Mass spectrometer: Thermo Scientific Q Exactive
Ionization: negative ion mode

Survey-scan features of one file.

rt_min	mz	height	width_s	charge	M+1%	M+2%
2.79	431.301	3.7e6	6	-	-	-
2.79	532.031	1.1e6	4	1	17	-
2.80	129.092	1.1e6	4	-	-	-
2.81	389.544	2.4e6	4	1	25	-
2.81	361.259	1.2e7	6	1	21	-
2.81	155.001	1.6e6	62	-	-	-
2.82	263.628	7.0e6	7	1	4	-
2.82	126.905	2.0e6	2	-	-	-
2.82	279.123	1.3e6	5	1	21	-
2.82	488.247	1.1e6	6	1	34	-
2.82	473.217	3.3e7	6	1	29	6
2.82	528.263	4.2e6	5	1	24	-
2.82	413.196	1.9e6	5	1	26	-
2.84	264.130	2.1e6	7	-	-	-
2.84	126.905	1.8e6	7	-	-	-
2.84	94.980	2.4e6	31	-	-	-
2.85	117.019	1.2e6	2	-	-	-
2.85	119.017	2.0e6	9	-	-	-
2.86	445.186	1.4e6	5	1	26	-
2.87	433.317	2.2e6	5	-	-	-
2.87	445.199	1.5e6	4	1	38	9
2.88	225.124	3.2e6	5	1	15	-
2.88	87.009	3.1e6	7	-	-	-
2.88	512.268	2.1e7	5	1	29	-
2.89	514.283	8.3e7	5	1	29	4
2.89	165.040	3.8e6	4	1	5	7
2.89	158.061	3.3e6	9	1	10	-
2.89	461.249	1.2e6	6	1	27	-
2.90	225.062	2.2e6	4	-	-	-
2.91	491.358	1.1e6	4	1	29	-
2.91	115.076	3.1e6	5	1	7	-
2.93	144.045	6.7e6	4	1	10	-
2.93	121.029	4.5e6	12	-	-	-
2.93	463.327	2.5e6	4	1	27	6
2.94	410.200	1.8e6	6	1	21	-
2.95	365.246	1.1e7	3	1	22	32
2.95	393.278	4.9e6	4	1	22	29
2.95	439.283	1.4e6	3	1	26	29
2.96	192.066	1.4e6	6	-	-	-
2.97	626.346	2.7e6	5	1	35	-
2.98	554.346	1.3e7	5	1	28	5
2.98	582.377	1.2e7	5	1	31	6
2.98	602.346	1.2e7	5	1	34	6
2.98	619.288	5.9e6	5	1	33	9
2.98	578.346	4.8e6	5	1	29	-
2.98	580.362	1.9e6	5	1	32	-
2.98	530.301	1.4e7	5	-	-	-
2.98	578.302	1.3e7	5	1	32	29
2.98	554.302	5.4e6	5	1	27	27
2.98	500.278	4.6e6	5	1	28	-
2.98	532.298	4.3e6	5	1	27	5
2.98	560.329	4.2e6	5	1	29	5
2.98	452.278	3.7e6	5	1	23	-
2.98	524.278	3.1e6	5	1	28	-
2.98	602.303	3.0e6	5	1	35	29
2.98	599.320	2.9e6	5	1	33	8
2.99	172.040	1.9e6	7	1	10	-
3.00	464.301	1.9e6	6	1	31	7
3.00	406.167	2.8e7	15	1	26	3
3.00	558.333	1.3e7	6	1	28	-
3.00	480.309	4.2e6	5	-	-	-
3.00	531.305	3.7e6	5	-	-	-
3.00	556.318	1.7e6	6	1	33	-
3.03	224.067	1.9e6	8	-	-	-
3.03	71.013	1.1e6	11	-	-	-
3.11	141.017	1.3e6	40	-	-	-
3.13	85.999	2.2e6	30	-	-	-
3.15	134.894	1.9e6	22	-	-	-
3.33	514.284	4.1e6	9	1	28	4
3.47	92.928	1.6e6	44	-	-	-
3.47	94.925	1.1e6	43	-	-	-
3.48	406.167	4.6e7	15	1	28	-
3.50	408.174	1.7e6	15	-	-	-
3.94	158.061	8.0e6	38	1	11	-
4.00	80.917	2.8e6	28	-	-	-
4.00	78.919	2.4e6	28	-	-	-
4.06	293.176	2.5e6	12	1	19	2
4.12	159.030	1.1e6	21	1	7	-
4.15	248.997	4.9e6	18	-	-	-
4.23	157.123	2.1e6	9	1	11	-
4.25	555.272	1.4e6	6	1	31	6
4.26	143.107	1.3e6	7	1	9	-
4.30	512.268	1.1e6	17	1	29	-
4.31	241.073	3.0e6	4	1	12	-
4.32	514.283	2.4e6	13	1	31	3
4.32	70.946	1.3e6	10	-	-	-
4.33	95.025	2.0e6	5	-	-	-
4.33	87.009	1.9e6	26	1	4	-
4.36	405.901	1.3e6	3	1	22	-
4.37	816.531	1.2e6	6	1	50	41
4.42	406.167	2.6e8	14	1	29	-
4.42	442.143	3.3e6	19	-	-	-
4.42	405.907	1.9e6	2	1	28	4
4.44	849.317	1.5e6	18	-	-	-
4.45	408.173	9.4e6	14	1	10	-
4.45	406.431	2.1e6	9	1	28	4
4.45	378.132	1.5e6	13	1	26	-
4.45	405.898	1.3e6	2	1	28	-
4.46	366.161	1.9e6	16	-	-	-
4.50	405.908	1.6e6	8	-	-	-
